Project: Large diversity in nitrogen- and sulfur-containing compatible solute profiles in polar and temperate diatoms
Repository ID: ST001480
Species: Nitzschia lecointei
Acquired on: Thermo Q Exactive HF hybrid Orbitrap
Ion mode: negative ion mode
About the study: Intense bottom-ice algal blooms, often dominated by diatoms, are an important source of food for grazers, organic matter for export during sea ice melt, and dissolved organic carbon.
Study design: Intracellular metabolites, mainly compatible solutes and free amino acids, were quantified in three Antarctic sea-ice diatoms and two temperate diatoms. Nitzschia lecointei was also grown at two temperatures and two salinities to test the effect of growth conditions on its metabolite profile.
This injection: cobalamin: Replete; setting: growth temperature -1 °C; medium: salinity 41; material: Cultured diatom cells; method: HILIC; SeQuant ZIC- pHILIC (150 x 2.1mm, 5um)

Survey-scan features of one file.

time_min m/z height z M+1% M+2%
6.55 61.036 3.2e5 - - -
6.55 61.005 2.4e5 - - -
6.55 392.820 1.2e5 - - -
6.55 129.055 7.3e4 - - -
6.56 457.867 2.5e5 - - -
6.56 455.869 1.7e5 - - -
6.56 459.865 1.5e5 - - -
6.56 206.163 1.2e5 - - -
6.58 60.978 2.4e5 - - -
6.59 346.880 1.1e5 - - -
6.59 88.003 8.1e4 - - -
6.61 60.967 7.5e5 - - -
6.61 61.017 5.0e5 - - -
6.61 61.009 2.0e5 - - -
6.61 307.677 1.0e5 - - -
6.62 100.984 1.3e5 - - -
6.65 65.013 7.1e5 - - -
6.65 92.024 6.8e5 - - -
6.65 145.051 5.1e5 - - -
6.65 120.056 4.7e5 - - -
6.65 82.029 4.4e5 - - -
6.65 68.013 4.2e5 - - -
6.65 110.035 3.6e5 - - -
6.65 121.051 3.4e5 - - -
6.65 130.040 3.3e5 - - -
6.65 123.055 3.3e5 - - -
6.65 163.062 3.2e5 - - -
6.65 111.055 2.7e5 - - -
6.65 65.997 2.7e5 - - -
6.65 136.051 2.6e5 - - -
6.65 124.051 2.6e5 - - -
6.65 61.027 2.5e5 - - -
6.65 157.051 2.4e5 - - -
6.65 131.035 2.3e5 - - -
6.65 95.024 2.3e5 - - -
6.65 99.019 2.1e5 - - -
6.65 96.056 2.0e5 - - -
6.65 159.067 1.9e5 - - -
6.65 122.035 1.8e5 - - -
6.65 107.024 1.5e5 - - -
6.65 96.008 1.2e5 - - -
6.69 60.947 2.8e5 - - -
6.69 135.030 2.8e5 - - -
6.69 87.044 1.9e5 - - -
6.70 118.040 2.9e5 - - -
6.70 60.978 2.3e5 - - -
6.70 150.066 2.1e5 - - -
6.70 227.439 2.1e5 - - -
6.72 114.935 4.8e5 - - -
6.72 471.864 1.5e5 - - -
6.72 60.974 1.4e5 - - -
6.72 306.678 1.4e5 - - -
6.72 475.860 1.4e5 - - -
6.73 60.957 2.3e5 - - -
6.73 332.883 2.0e5 - - -
6.73 178.847 1.3e5 - - -
6.75 162.840 4.5e5 - - -
6.75 213.074 2.1e5 - - -
6.75 346.880 1.3e5 - - -
6.76 61.027 2.9e5 - - -
6.78 226.054 2.9e5 - - -
6.78 222.765 2.7e5 - - -
6.78 224.763 2.1e5 - - -
6.78 115.075 2.1e5 - - -
6.79 148.051 2.3e5 - - -
6.79 73.028 1.3e5 - - -
6.79 147.067 8.1e4 - - -
6.81 220.767 1.4e5 - - -
6.81 233.932 1.1e5 - - -
6.83 307.677 1.4e5 - - -
6.86 179.844 3.1e5 - - -
6.86 176.849 1.2e5 - - -
6.87 214.080 2.3e5 - - -
6.87 207.898 2.1e5 - - -
6.87 219.898 1.5e5 - - -
6.89 158.844 5.0e5 - - -
6.89 181.842 2.6e5 - - -
6.89 260.741 2.2e5 - - -
6.89 473.862 2.1e5 - - -
6.91 305.680 5.5e5 - - -
6.91 184.822 4.4e5 - - -
6.91 218.896 1.3e5 - - -
6.92 61.017 4.8e5 - - -
6.92 137.940 1.3e5 - - -
6.94 60.956 2.6e5 - - -
6.94 252.884 1.7e5 - - -
6.95 205.900 3.6e5 - - -
6.95 227.438 2.0e5 - - -
6.95 178.847 1.3e5 - - -
6.95 129.038 1.1e5 - - -
6.97 262.739 5.9e5 - - -
6.98 227.442 2.1e5 - - -
7.02 60.947 3.5e5 - - -
7.02 266.735 2.6e5 - - -
7.02 330.885 1.6e5 - - -
7.03 264.737 5.8e5 - - -
7.03 92.024 5.2e5 - - -
7.03 145.051 5.1e5 - - -
7.03 180.826 4.9e5 - - -
7.03 60.869 4.6e5 - - -
